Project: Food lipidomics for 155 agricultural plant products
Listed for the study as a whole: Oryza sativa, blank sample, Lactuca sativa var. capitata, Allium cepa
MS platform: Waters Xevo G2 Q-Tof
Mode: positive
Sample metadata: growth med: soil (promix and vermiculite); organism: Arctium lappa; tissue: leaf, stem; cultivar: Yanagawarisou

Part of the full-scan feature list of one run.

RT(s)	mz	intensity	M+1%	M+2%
503	563.538	3.5e2	-	-
504	872.573	1.3e3	43	-
504	716.515	3.6e2	-	-
504	1207.309	3.5e2	-	-
504	811.749	3.7e2	-	-
504	1051.924	2.8e2	-	-
504	691.512	5.4e2	-	-
504	784.586	4.8e2	-	-
504	903.743	3.5e2	-	-
504	1036.897	3.3e2	-	-
504	894.555	2.8e2	81	-
505	169.130	5.6e2	-	-
505	688.493	5.1e2	-	-
505	1245.368	4.3e2	-	-
505	183.151	3.9e2	-	-
505	606.625	3.8e2	-	-
505	760.576	3.7e2	-	-
505	118.086	5.0e2	-	-
505	169.134	7.8e2	-	-
505	706.652	6.8e2	-	-
506	207.160	4.5e2	-	-
506	887.798	4.4e2	-	-
506	713.492	4.0e2	-	-
506	706.624	4.0e2	-	-
506	1243.353	3.4e2	75	-
506	151.123	2.8e2	-	-
506	758.564	9.4e2	51	-
506	149.022	8.3e2	-	-
506	697.483	3.9e2	-	-
506	279.164	3.5e2	-	-
506	890.039	3.4e2	-	-
506	190.958	8.9e2	-	-
506	715.499	5.6e2	-	-
506	171.149	4.1e2	-	-
506	835.755	3.1e2	-	-
507	978.868	4.9e2	-	-
507	811.767	4.3e2	-	-
507	1465.046	2.9e2	-	-
507	848.642	7.4e2	-	-
507	892.527	4.3e2	-	-
507	780.567	3.2e2	-	-
508	1244.392	3.1e2	-	-
508	869.694	7.2e2	-	-
508	863.776	3.3e2	-	-
509	853.723	1.1e3	-	-
509	965.844	6.6e2	81	-
509	852.785	3.7e2	-	-
509	692.512	5.3e2	-	-
509	760.589	4.1e2	-	-
509	811.755	4.0e2	-	-
510	707.664	5.7e2	-	-
510	918.815	5.5e2	-	-
510	870.702	3.5e2	-	-
510	696.454	3.1e2	-	-
511	854.727	1.0e3	26	-
511	893.541	6.6e2	56	-
511	712.480	6.0e2	-	-
511	782.753	4.8e2	-	-
511	850.676	3.6e2	-	-
511	756.551	3.0e2	-	-
511	810.755	1.1e3	-	-
511	812.753	4.3e2	-	-
511	217.198	3.5e2	-	-
512	149.023	5.8e2	-	-
513	915.822	1.3e3	-	-
513	1050.941	8.4e2	-	-
513	760.671	2.8e2	-	-
515	746.673	1.1e3	-	-
515	745.664	7.4e2	-	-
515	715.516	5.2e2	-	-
515	392.285	4.4e2	-	-
515	793.507	3.4e2	-	-
515	836.766	7.2e2	51	-
515	1392.244	5.7e2	-	-
515	710.662	5.0e2	-	-
515	709.593	4.9e2	-	-
515	633.645	3.8e2	-	-
515	733.670	3.0e2	-	-
515	879.753	2.8e2	-	-
515	952.873	2.8e2	-	-
516	1393.251	1.4e3	-	-
516	1050.918	8.0e2	68	-
516	688.488	7.7e2	-	-
516	837.745	6.3e2	-	-
516	535.420	2.9e2	-	-
517	1396.296	1.3e3	74	-
517	749.702	7.1e2	-	-
517	836.798	4.7e2	-	-
517	713.689	3.5e2	-	-
517	575.508	3.3e2	-	-
517	207.159	3.3e2	-	-
518	748.689	1.3e3	-	-
518	1394.295	1.1e3	-	-
518	1394.236	8.1e2	-	-
518	995.867	5.3e2	-	-
518	1398.270	4.5e2	-	-
518	1379.235	2.8e2	-	-
519	747.686	1.1e3	-	-
519	941.845	7.5e2	-	-
519	710.683	7.1e2	43	-
